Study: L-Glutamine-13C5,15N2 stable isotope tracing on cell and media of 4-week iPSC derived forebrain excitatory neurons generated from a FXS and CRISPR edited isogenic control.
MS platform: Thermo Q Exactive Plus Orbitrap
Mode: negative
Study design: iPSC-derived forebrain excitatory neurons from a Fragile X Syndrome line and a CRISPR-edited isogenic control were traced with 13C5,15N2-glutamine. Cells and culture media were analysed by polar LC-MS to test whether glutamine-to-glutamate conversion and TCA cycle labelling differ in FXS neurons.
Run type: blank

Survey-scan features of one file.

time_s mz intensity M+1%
444 174.040 7.6e4 -
444 305.046 7.3e4 -
444 297.047 7.2e4 -
444 172.097 6.8e4 -
444 423.131 6.6e4 -
444 266.804 6.4e4 -
444 422.070 6.3e4 -
444 384.078 3.5e5 14
444 284.049 2.9e5 -
445 117.018 3.3e5 -
445 74.023 3.2e5 -
445 112.984 3.1e5 -
445 105.018 2.6e5 -
445 147.029 2.2e5 -
445 163.039 2.0e5 -
445 187.097 1.2e5 -
445 607.204 1.2e5 30
445 383.082 9.6e4 -
445 102.018 9.3e4 -
445 197.022 8.9e4 -
445 152.871 8.1e4 -
445 261.055 7.2e4 -
445 138.019 6.1e4 -
445 372.971 6.0e4 -
446 361.008 1.4e5 -
446 629.185 5.8e4 -
447 145.051 6.0e5 -
447 92.024 4.4e5 -
447 122.035 4.2e5 -
447 132.867 3.6e5 -
447 319.007 3.0e5 14
447 157.051 3.0e5 -
447 133.051 2.7e5 -
447 144.066 2.5e5 -
447 107.024 2.5e5 -
447 224.094 2.2e5 -
447 175.062 2.2e5 -
447 98.060 2.1e5 -
447 125.035 2.1e5 -
447 147.067 1.9e5 -
